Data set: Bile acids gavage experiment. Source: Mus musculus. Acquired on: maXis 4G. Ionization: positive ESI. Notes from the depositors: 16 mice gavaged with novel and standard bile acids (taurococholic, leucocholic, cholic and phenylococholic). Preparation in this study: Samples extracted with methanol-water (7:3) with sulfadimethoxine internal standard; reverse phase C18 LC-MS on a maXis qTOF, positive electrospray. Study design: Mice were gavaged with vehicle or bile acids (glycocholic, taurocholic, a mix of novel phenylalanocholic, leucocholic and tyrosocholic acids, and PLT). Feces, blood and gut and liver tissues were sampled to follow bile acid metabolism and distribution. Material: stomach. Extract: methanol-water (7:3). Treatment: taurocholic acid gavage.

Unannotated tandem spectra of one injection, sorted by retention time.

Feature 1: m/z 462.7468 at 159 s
mz = 86.1024,110.0760,120.0843,129.1041,130.0531,131.1214,136.0793,147.0784,156.0793,183.1154,187.1088,199.1819,201.1221,208.0985,225.1271,227.1139,227.1753,228.1315,240.0966,242.1483,397.1995,427.2288
rel. int. = 30,34,13,42,14,28,18,15,100,13,19,25,17,17,24,64,13,18,23,35,13,20

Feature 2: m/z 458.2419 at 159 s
mz = 84.0871,86.1022,110.0758,129.1047,136.0788,147.0776,183.1142,183.1516,186.0903,187.1094,201.1235,203.1205,203.1408,217.0832,226.1200,226.1557,229.1231,240.1045,243.1346,244.1283,314.1385,331.1605
rel. int. = 20,29,18,100,34,15,63,22,17,17,62,13,15,18,36,27,19,13,14,35,21,65

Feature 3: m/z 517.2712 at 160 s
mz = 110.0754,129.1065,169.1332,187.1086,197.1301,201.1252,214.1204,215.1400,216.1433,230.1140,240.0992,240.1377,260.1609,284.1262,301.1484,327.2137,352.1960,410.2084,499.2450,515.2692,515.3361,517.2764
rel. int. = 21,7,3,11,4,4,5,100,9,5,3,4,4,3,6,3,4,6,4,3,4,25

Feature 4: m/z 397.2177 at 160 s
mz = 84.0870,86.1018,102.0583,110.0749,120.0839,121.0875,129.1056,130.0513,136.0784,162.0771,182.0836,185.1665,187.1087,201.1262,207.1112,213.0882,231.0981,249.1231,250.1214,262.0725,277.1156,395.2237
rel. int. = 10,16,15,21,100,13,33,9,33,7,10,17,69,7,10,18,24,66,10,8,17,9

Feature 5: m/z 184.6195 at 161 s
mz = 82.0604,83.0612,91.0567,93.0504,95.0636,104.0630,107.0580,110.0405,110.0752,111.0769,122.1030,136.0605,162.1304,166.0600,176.1178,179.1515
rel. int. = 4,14,6,30,4,4,4,4,100,8,4,5,4,3,4,5

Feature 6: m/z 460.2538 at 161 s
mz = 84.0866,86.1013,110.0778,129.1061,130.0523,147.0795,173.1289,186.1239,187.1088,187.1444,195.0772,201.1239,203.1241,214.1201,215.1390,226.1564,227.1100,230.1131,240.0984,240.1317,245.0732,247.1304
rel. int. = 12,18,16,100,13,18,18,13,18,14,16,25,25,20,23,19,12,15,12,14,12,22

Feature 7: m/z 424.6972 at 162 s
mz = 103.0580,110.0751,112.0905,120.0837,121.0876,129.1050,136.0780,144.0671,161.0945,175.1204,191.1191,192.1201,219.1121,244.0927,249.1608,255.1442,256.1448,272.1685,288.0820,326.1779,343.2074,344.2132
rel. int. = 5,5,4,100,9,30,22,12,10,15,34,7,9,5,6,29,5,14,7,6,32,5

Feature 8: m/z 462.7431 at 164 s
mz = 84.0895,86.1002,102.0588,110.0759,129.1058,130.0518,136.0787,147.0776,157.0972,157.1375,173.0937,173.1301,185.0942,186.1231,199.0751,199.1081,201.1251,203.1005,226.1526,227.1044,272.1594,364.1584
rel. int. = 12,15,12,58,100,23,20,48,12,13,10,33,10,17,10,10,22,13,14,15,12,12

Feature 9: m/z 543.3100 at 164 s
mz = 86.0999,110.0768,129.1048,136.0773,147.0770,155.0849,156.0809,169.1005,169.1359,170.1439,183.1527,185.1631,197.1302,198.1320,199.0757,201.1244,214.1250,217.0830,234.1094,235.1126,310.2124,347.1952
rel. int. = 7,13,31,14,20,9,9,7,78,8,9,9,100,14,6,16,7,18,45,6,13,6

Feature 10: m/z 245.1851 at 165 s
mz = 81.0593,83.0666,84.0516,84.0866,85.0359,85.0899,86.1021,94.0709,95.0621,103.0600,110.0739,115.0722,118.0702,119.0528,120.0853,129.1071,130.0688,132.0836,139.0863,143.0820,144.1073,150.0858
rel. int. = 5,4,8,38,26,4,100,4,5,11,12,5,7,7,8,8,7,4,4,6,4,4

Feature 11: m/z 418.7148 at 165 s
mz = 86.1020,110.0759,119.0538,129.1044,136.0788,137.0824,143.1208,148.0634,159.1150,171.1141,175.1205,178.0866,185.1646,187.1098,223.1086,233.0916,247.1283,251.1020,259.1385,356.1905,373.2177,374.2231
rel. int. = 7,8,6,14,100,10,15,9,10,16,17,13,8,8,25,7,18,12,8,18,36,7

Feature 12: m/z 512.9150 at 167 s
mz = 86.1016,129.0684,129.1055,136.0792,147.1149,171.1509,185.1654,186.1698,187.0722,201.1257,213.0915,213.1626,214.1620,216.0983,228.1350,229.1185,230.0761,230.1152,250.1224,288.1545,381.1599,438.1810
rel. int. = 14,8,31,14,10,7,100,8,9,24,9,28,8,25,7,7,8,8,11,9,7,9

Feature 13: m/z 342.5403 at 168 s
mz = 84.0492,84.0863,86.1022,102.0592,110.0760,112.0896,115.0895,120.0837,129.1050,130.1060,136.0781,185.1017,186.0894,187.0728,225.1698,226.1191,226.1519,239.1508,240.1329,253.1645,256.1765,298.1038
rel. int. = 19,24,15,16,25,11,14,49,93,10,27,16,12,32,16,17,23,100,16,11,45,10

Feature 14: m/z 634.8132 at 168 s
mz = 104.0581,169.1352,175.0911,183.1493,185.1293,185.1626,197.1303,201.1254,203.0860,211.1439,215.1370,217.1169,229.1523,282.1780,286.1191,298.1460,330.1646,348.1605,357.1774,373.2421,632.3197,634.8217
rel. int. = 10,20,17,100,12,10,15,12,24,57,13,16,11,34,15,10,33,13,12,14,22,37

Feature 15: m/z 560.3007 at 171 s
mz = 86.1013,115.0906,129.1061,143.0850,157.0614,157.1368,173.0948,174.0891,183.1157,185.1295,191.1035,200.1399,201.0878,202.0829,212.1037,228.1344,256.1638,287.1339,288.1175,299.1696,305.1446,315.1630
rel. int. = 66,28,36,41,25,25,26,40,21,26,73,23,33,90,23,100,51,41,50,22,20,25

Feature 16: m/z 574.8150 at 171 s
mz = 86.1015,110.0729,129.1045,130.1058,136.0789,169.1336,182.0809,185.1267,187.1082,188.1079,197.1286,213.0894,217.1164,242.1855,332.1447,333.1431,358.2018,433.1851,572.2978,572.8016,573.2991,574.8213
rel. int. = 17,16,100,17,23,12,15,16,77,12,14,34,14,13,47,15,11,13,12,17,18,25

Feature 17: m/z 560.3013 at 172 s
mz = 86.1025,110.0754,120.0852,129.1038,143.0836,155.0832,156.0781,157.1361,173.0950,173.1307,183.1534,185.1303,186.0870,191.1058,199.1442,200.1398,201.1253,202.0849,214.1181,228.1337,240.1365,299.1696
rel. int. = 34,24,23,100,22,23,19,24,27,20,31,25,24,32,22,26,27,47,19,43,22,21

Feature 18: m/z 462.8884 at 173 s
mz = 110.0752,120.0846,129.1050,136.0819,141.1038,156.0787,169.0990,215.1427,235.1131,247.1269,255.1450,270.1462,275.1227,278.1241,284.1227,296.1360,326.1802,362.1574,405.1987,423.2326,424.2331,433.1935
rel. int. = 62,36,29,10,14,100,31,9,10,11,30,9,14,15,16,30,15,9,23,42,11,28

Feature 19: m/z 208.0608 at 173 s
mz = 56.9814,89.0429,90.0482,92.0545,95.0648,103.0586,106.0687,107.0540,108.0582,116.0526,117.0526,119.0249,126.0405,132.0462,133.0545,134.0631,135.0677,144.0467,148.0438,162.0581,163.0587,165.0910
rel. int. = 5,15,5,22,5,5,8,15,6,69,5,4,6,5,10,92,7,89,9,100,30,6

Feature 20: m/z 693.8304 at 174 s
mz = 110.0746,129.1069,144.0702,146.1207,156.0789,255.1387,257.1250,276.1398,288.1584,296.1354,404.1913,405.2029,423.2299,430.2621,433.1935,491.2205,494.2225,503.2911,676.3356,691.3497,691.4152,693.8355
rel. int. = 19,14,12,14,100,19,11,12,14,29,13,32,23,24,49,11,36,23,11,24,33,52

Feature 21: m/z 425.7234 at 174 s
mz = 84.0857,86.1004,102.0583,110.0766,120.0843,129.1062,136.0789,137.0814,141.1042,156.0798,159.1160,171.1145,183.1479,185.0909,185.1650,187.1107,197.1291,201.1231,213.0893,226.1185,343.1651,387.2336
rel. int. = 27,14,15,28,29,83,100,14,13,26,15,13,19,14,13,20,18,16,14,15,23,16

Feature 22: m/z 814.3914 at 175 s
mz = 212.1034,260.1600,325.1881,326.1277,326.1932,327.1269,412.2163,437.2048,440.2104,454.2263,471.2554,472.2574,537.2300,555.2434,556.2442,569.2493,586.2785,650.3221,651.3082,668.3278,669.3341,814.3976
rel. int. = 44,12,31,8,8,30,7,6,21,17,100,18,14,14,11,7,18,10,7,38,14,26

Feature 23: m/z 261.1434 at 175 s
mz = 84.0850,86.1009,103.0571,104.0577,110.0238,110.0756,112.0913,115.0900,120.0840,121.0856,129.1049,130.0685,130.0877,136.0810,141.1083,146.1220,166.0914,183.1175,185.1019,201.1192,224.1727,259.1548
rel. int. = 34,31,22,8,7,25,11,16,100,7,24,8,12,12,17,15,13,7,8,8,9,7

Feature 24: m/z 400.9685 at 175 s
mz = 84.0860,86.1002,110.0753,120.0835,129.1054,130.0544,136.0773,155.0847,159.0855,173.1309,183.1128,185.1656,197.1290,199.1777,201.1255,211.1435,225.1690,253.1666,268.1649,270.1924,288.2015,369.2589
rel. int. = 23,16,41,24,100,15,26,15,15,17,16,16,17,16,40,18,24,51,24,37,28,29

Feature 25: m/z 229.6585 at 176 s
mz = 84.0859,86.1019,110.0744,112.0915,114.0588,115.0906,120.0825,127.0948,129.1054,136.0898,138.0625,139.0655,155.0833,172.1095,180.0783,183.1508,185.1042,197.1040,198.1055,199.1076,214.1301,225.1709
rel. int. = 7,7,3,10,4,17,5,5,6,4,22,4,16,5,12,3,6,100,13,3,19,3

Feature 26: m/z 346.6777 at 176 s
mz = 84.0853,86.1032,93.0500,110.0755,120.0843,121.0871,129.1057,130.1076,136.0795,138.0666,156.0804,186.1249,187.1081,205.0946,212.1202,237.1261,257.1398,258.1408,285.1342,286.1390,324.1451,342.1576
rel. int. = 21,6,7,100,89,6,62,5,8,5,5,25,13,5,11,6,24,8,20,5,13,6

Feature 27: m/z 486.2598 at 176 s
mz = 86.1024,120.0830,129.1052,136.0778,143.1216,155.0826,173.0927,183.1137,183.1504,185.0931,187.1443,197.1314,201.1262,203.1024,211.1455,215.1398,226.1556,228.1339,231.0970,242.1512,245.1863,325.1834
rel. int. = 28,11,41,15,11,11,12,11,24,10,16,14,10,25,15,13,12,16,22,14,100,17

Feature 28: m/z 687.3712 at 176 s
mz = 129.1034,187.1065,201.1227,215.1025,244.1606,245.1868,261.1327,272.1232,274.1368,302.1380,330.1614,344.1564,355.2110,424.2175,446.2513,498.2607,684.3118,684.3491,685.3482,685.4206,685.8363,687.3708
rel. int. = 18,10,15,12,13,15,12,9,9,15,9,23,9,10,13,10,11,17,20,23,10,100

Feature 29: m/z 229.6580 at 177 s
mz = 84.0868,86.1028,94.0706,97.0805,99.0965,110.0754,112.0912,114.0575,115.0902,120.0854,127.0908,129.1046,130.0984,138.0600,155.0839,169.1093,172.1109,180.0792,185.1042,197.1043,198.1055,214.1304
rel. int. = 4,11,3,5,3,6,14,4,24,4,7,3,4,29,17,3,5,12,7,100,14,10

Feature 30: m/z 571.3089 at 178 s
mz = 86.1017,102.0586,129.1061,142.1263,143.0863,152.1100,169.1348,173.0934,183.1519,187.1070,187.1455,197.1291,199.0772,203.1036,211.1437,215.1391,216.1441,231.0984,302.1340,325.1856,326.1699,344.1799
rel. int. = 20,11,30,21,11,12,12,17,19,16,100,39,12,30,29,84,13,30,17,35,22,16

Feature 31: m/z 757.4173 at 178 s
mz = 129.1063,131.1176,156.0807,185.0945,215.1385,239.1156,240.0976,242.1483,243.1345,257.1230,353.1908,368.1565,370.2087,371.2009,385.1827,388.2254,481.2318,498.2678,499.2529,516.2773,626.3343,757.4279
rel. int. = 43,18,17,19,17,24,83,100,21,76,24,38,90,21,36,29,21,90,39,44,26,26

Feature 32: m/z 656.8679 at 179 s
mz = 86.1026,101.0761,129.1055,130.0530,147.0789,148.0807,211.1068,228.1349,241.0833,242.1499,257.1248,258.1069,258.1447,275.1346,329.1811,388.2171,463.2646,463.7667,583.8380,598.3571,648.3621,656.8691
rel. int. = 11,19,11,17,66,12,19,70,13,29,55,57,47,100,21,36,13,11,15,14,13,41

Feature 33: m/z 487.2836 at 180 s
mz = 84.0864,86.1012,110.0757,120.0837,128.0860,129.0682,129.1046,130.0542,136.0782,146.0948,147.0791,183.1495,195.0784,211.1189,211.1460,212.1028,217.1339,219.1482,239.1112,240.0966,245.1278,246.1463
rel. int. = 10,12,27,20,7,16,29,16,9,8,31,12,8,13,7,7,100,11,12,10,46,12

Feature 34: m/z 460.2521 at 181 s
mz = 86.1009,110.0763,129.1056,130.0527,136.0791,147.0787,173.1280,187.1104,197.1059,199.1810,201.1247,215.1369,225.0969,226.1170,227.1750,235.1230,247.1324,260.1591,355.1592,417.2215,435.2351,458.3099
rel. int. = 37,52,66,79,40,100,46,26,30,26,46,29,37,49,34,35,35,32,30,32,58,55

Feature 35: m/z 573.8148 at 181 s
mz = 86.1016,102.0596,110.0745,129.1052,146.1202,147.0764,169.0990,171.1145,197.1311,201.1259,213.1597,215.1393,216.1420,217.0822,217.1154,240.1389,260.1609,325.1875,329.1790,330.2043,466.7538,573.8140
rel. int. = 13,9,39,50,12,8,9,9,18,11,10,100,18,8,10,9,11,11,12,9,11,49

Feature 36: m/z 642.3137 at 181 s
mz = 110.0749,129.1067,130.0518,143.1180,169.1266,171.1124,183.1516,197.1286,211.1423,215.1389,216.1316,243.1335,257.1206,282.1851,283.1416,284.1594,313.1862,330.1617,338.2051,371.2296,640.3413,642.3162
rel. int. = 10,39,11,13,10,10,100,24,53,14,10,13,9,14,11,9,14,18,10,9,14,52

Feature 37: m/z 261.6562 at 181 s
mz = 84.0857,91.0584,103.0572,107.0553,110.0738,112.0915,116.0731,119.0541,120.0846,125.0735,129.1053,136.0777,137.0799,138.0640,140.0822,147.0495,157.1153,158.0952,175.1185,185.0981,198.1326,206.0912
rel. int. = 7,6,6,5,7,12,17,7,47,5,16,100,11,7,6,13,6,10,14,5,5,8

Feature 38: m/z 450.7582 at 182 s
mz = 84.0866,86.1003,110.0762,120.0835,129.1054,136.0791,143.1193,157.1357,171.1115,173.1311,175.1193,185.1673,186.0906,187.1079,197.1284,201.1224,213.0893,215.1390,217.1296,229.1182,245.1122,366.1772
rel. int. = 27,29,21,51,100,21,28,15,37,17,15,27,14,16,15,25,15,17,17,18,24,15

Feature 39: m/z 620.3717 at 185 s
mz = 86.1020,129.1048,146.1181,164.0756,171.1140,173.1301,185.1651,197.1284,201.1245,217.1563,227.1052,235.1097,242.1826,244.1302,288.1930,316.1475,318.1684,332.2198,334.1767,407.2275,618.3389,620.3687
rel. int. = 18,100,52,53,27,18,18,18,40,16,19,26,32,18,45,39,20,42,55,16,19,35

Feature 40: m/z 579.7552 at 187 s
mz = 110.0740,129.0695,129.1052,130.0549,136.0783,147.0789,148.0616,164.0736,173.0944,183.1513,187.0700,201.1273,211.1440,215.1398,227.1041,230.0782,243.1706,247.1347,258.1085,358.1947,373.1746,444.2054
rel. int. = 53,33,65,45,41,97,39,45,68,42,39,83,45,100,51,49,49,43,71,32,36,32

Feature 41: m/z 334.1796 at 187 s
mz = 84.0861,86.1052,93.0504,102.0585,103.0597,104.0569,110.0757,112.0903,115.0924,116.0741,120.0854,121.0850,128.1109,129.1054,136.0790,143.1217,147.0509,157.1106,159.0877,164.0764,169.1370,225.1680
rel. int. = 71,18,17,28,16,44,61,15,14,13,100,12,14,54,44,20,15,13,17,27,13,12

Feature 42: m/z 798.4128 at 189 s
mz = 203.1025,204.0875,215.1448,401.2086,403.2119,474.2889,514.2988,559.2850,571.8410,573.8157,574.3201,574.8178,587.2631,599.3018,672.3351,699.3749,794.4061,795.3788,795.4248,795.8638,796.4207,798.4167
rel. int. = 6,4,3,4,4,3,5,4,3,23,18,9,3,4,4,5,7,5,4,4,12,100

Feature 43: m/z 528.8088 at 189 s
mz = 86.1018,117.1057,120.0840,129.1055,136.0793,171.1151,181.0994,197.1292,199.1085,199.1444,200.1413,203.1034,211.1100,228.1359,229.1546,242.1499,243.1360,260.1599,294.1809,312.1894,509.3065,528.8134
rel. int. = 18,47,18,68,20,26,24,18,49,16,22,80,48,100,29,35,22,22,34,24,27,19

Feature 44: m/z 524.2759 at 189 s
mz = 86.1011,110.0760,120.0845,129.1060,136.0779,143.1206,159.0958,171.1158,173.1287,186.1256,187.1448,189.1267,201.1228,202.0793,203.1028,211.1451,215.1381,280.1287,303.1447,309.1363,361.1967,509.3078
rel. int. = 28,36,54,100,55,18,24,30,18,51,21,21,21,19,20,20,33,17,26,17,51,25

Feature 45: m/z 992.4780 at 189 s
mz = 187.1131,299.1684,356.1874,419.1928,429.2112,486.2259,490.2166,503.2701,529.2762,557.2645,558.2692,574.2985,575.3010,599.2804,645.3151,661.3252,846.4044,917.4486,918.4498,990.5116,990.5621,992.4768
rel. int. = 7,6,6,6,5,6,15,7,7,7,5,15,5,6,5,10,8,6,8,6,7,100

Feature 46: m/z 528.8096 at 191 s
mz = 86.1014,117.1065,120.0836,129.1052,136.0776,169.0978,171.1538,181.0985,187.1086,197.1303,199.1076,199.1454,201.1246,203.1039,211.1098,211.1431,228.1343,229.1211,229.1556,231.0975,243.1341,300.1920
rel. int. = 21,22,33,50,31,18,14,14,26,18,19,15,15,33,27,16,55,15,100,24,21,24

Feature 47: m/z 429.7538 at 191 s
mz = 86.1017,110.0750,112.0913,120.0855,129.1052,136.0761,143.1199,147.0797,157.1350,159.0954,169.0963,183.1491,185.1683,187.1442,199.1090,200.1407,201.1250,211.1453,215.1402,229.1201,229.1574,253.1668
rel. int. = 40,53,22,65,100,43,39,18,16,30,19,35,17,23,23,19,57,32,22,33,46,22

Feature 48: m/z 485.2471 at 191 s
mz = 86.1021,110.0750,120.0833,129.1057,136.0779,166.0878,173.0937,173.1299,185.0935,185.1656,195.0892,201.1227,216.1364,217.0821,223.1086,226.1183,244.1301,251.1018,253.1162,280.1630,298.1761,369.2495
rel. int. = 44,48,34,85,69,18,36,55,33,19,24,38,19,20,100,26,28,20,23,25,44,18

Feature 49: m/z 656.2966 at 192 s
mz = 129.1037,171.1509,172.1547,199.1449,211.1450,220.1067,229.1526,230.1127,237.1342,285.1533,314.1703,315.1700,343.2050,344.1811,350.2198,385.2420,399.2592,427.2286,458.2346,468.2443,630.2765,654.4189
rel. int. = 14,100,17,73,17,24,14,23,60,16,26,17,26,17,25,24,30,25,17,13,23,13

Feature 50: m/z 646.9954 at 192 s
mz = 86.1014,110.0766,120.0861,129.1061,136.0788,173.0965,173.1301,187.1069,201.1244,226.1194,226.1588,227.1749,228.1337,242.1512,244.1308,253.1167,421.2071,498.2448,644.3586,645.3364,645.3904,646.9930
rel. int. = 61,26,36,67,43,39,82,29,100,26,24,29,30,23,26,37,52,32,35,53,23,61

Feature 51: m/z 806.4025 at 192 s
mz = 169.0993,185.0912,202.0829,228.1349,256.1291,256.1649,315.1676,344.1544,350.1693,351.1732,352.1740,370.2083,412.2165,437.2004,438.2073,439.2285,440.2119,457.2379,458.2410,625.3267,789.3707,806.4052
rel. int. = 14,6,7,9,8,14,9,11,100,20,7,11,9,31,11,13,9,49,12,10,8,34

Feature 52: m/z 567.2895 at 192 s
mz = 86.1015,110.0773,120.0826,129.1053,136.0793,156.0794,157.1352,173.1285,183.1140,187.1074,187.1429,200.1381,201.1252,215.1422,217.1200,226.1210,235.1099,296.1927,357.2136,423.2343,433.1854,565.3170
rel. int. = 23,32,29,60,27,100,21,50,50,17,20,19,62,32,35,16,16,19,15,34,15,24

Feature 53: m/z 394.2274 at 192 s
mz = 84.0853,86.1007,102.0611,110.0749,112.0922,120.0830,129.1051,130.0689,136.0780,139.0896,166.0866,167.0835,179.0753,183.1132,185.0953,196.0979,201.1243,209.0931,226.1195,240.1364,269.1251,276.1327
rel. int. = 34,26,20,38,14,91,100,16,79,16,29,25,18,21,16,20,16,25,13,17,14,16

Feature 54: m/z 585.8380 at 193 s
mz = 86.1018,129.1057,136.0788,143.0835,148.0618,183.1495,211.1450,213.1239,257.1251,261.1427,340.1848,343.1954,353.1846,358.1964,359.1966,370.2065,429.2341,455.7709,456.2753,469.2745,471.2879,558.3215
rel. int. = 9,26,11,8,23,33,51,13,7,18,7,12,7,100,21,11,29,6,9,10,8,12

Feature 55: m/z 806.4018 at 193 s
mz = 129.1065,169.0992,212.1044,228.1332,327.1206,344.1530,350.1688,351.1721,370.1686,370.2028,429.2443,437.2004,439.2292,440.2143,457.2397,458.2387,608.3177,625.3234,664.3403,788.4006,804.4009,806.4074
rel. int. = 17,26,12,15,8,19,100,23,10,11,9,30,13,13,35,8,10,11,9,9,8,41

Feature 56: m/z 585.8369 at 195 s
mz = 86.1028,102.0588,120.0826,129.1058,136.0781,143.1196,171.1132,180.1037,181.1037,183.1501,185.1679,187.1087,201.1232,211.1456,213.1251,226.1179,229.1540,242.1512,279.1691,356.1932,358.1958,583.3126
rel. int. = 41,42,38,100,88,40,41,40,35,39,33,50,42,46,50,36,57,39,77,38,70,35

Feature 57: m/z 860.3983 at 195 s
mz = 187.0712,244.0939,315.1300,316.1158,317.1235,343.1585,415.1821,428.2185,430.1587,446.2254,472.2014,473.2161,529.2198,545.2852,630.2719,640.2526,658.2633,659.2671,729.3037,730.3077,858.4578,860.4011
rel. int. = 27,31,54,56,17,18,26,15,25,40,28,15,26,20,15,22,52,27,50,22,16,100

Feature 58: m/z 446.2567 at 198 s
mz = 84.0865,86.1010,110.0753,120.0840,129.1058,136.0774,141.1042,143.1207,159.0932,169.1005,173.1297,175.1219,183.0787,183.1498,184.0752,187.1087,187.1453,197.1275,200.1055,201.1249,237.1320,240.1348
rel. int. = 41,41,99,72,100,70,25,28,33,17,20,25,19,34,24,21,19,18,19,26,17,18

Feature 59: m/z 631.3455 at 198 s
mz = 86.1030,110.0735,129.1055,147.0785,169.0995,183.1481,187.1095,201.1251,211.1432,213.1204,227.1039,229.1581,282.1819,314.2043,330.2007,350.1717,351.1718,376.1861,421.2021,450.2707,628.4011,631.3473
rel. int. = 12,14,30,18,20,19,12,13,23,12,12,12,25,31,36,95,20,13,19,15,13,100

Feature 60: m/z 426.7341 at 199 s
mz = 84.0502,84.0858,86.1015,110.0753,120.0838,129.1041,130.0524,136.0785,141.1055,147.0789,169.0969,185.1660,186.1239,197.1288,201.1237,213.1608,217.1350,223.1532,249.1615,251.1510,308.1714,417.2323
rel. int. = 21,21,51,100,63,37,72,92,21,38,17,82,16,30,25,37,22,19,20,17,33,18

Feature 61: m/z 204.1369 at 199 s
mz = 77.0449,84.0857,85.0887,86.1015,91.0587,93.0750,99.0982,102.0507,103.0588,104.0624,111.0918,118.0711,119.0736,120.0843,121.0889,129.1028,181.1394,197.1698
rel. int. = 7,23,4,5,6,11,3,5,85,6,3,3,8,100,8,10,3,4

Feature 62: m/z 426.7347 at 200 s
mz = 84.0492,86.1015,110.0753,120.0844,129.1048,130.0521,136.0777,147.0793,159.0920,167.0903,182.0837,185.1653,197.1303,213.1583,215.1398,217.1334,218.1380,229.1550,245.1270,251.1495,308.1689,329.1484
rel. int. = 9,18,33,46,34,23,28,11,8,10,10,36,11,8,12,100,16,23,22,8,11,25

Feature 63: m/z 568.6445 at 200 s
mz = 84.0854,86.1011,102.0624,120.0855,129.1046,130.0511,136.0773,147.0788,159.1159,169.0968,180.1072,185.1659,201.0853,201.1215,213.1616,214.1627,215.1369,218.1152,227.1756,240.1353,244.1278,386.1993
rel. int. = 18,26,17,18,68,33,25,100,19,28,33,90,20,29,81,19,23,62,20,30,74,32
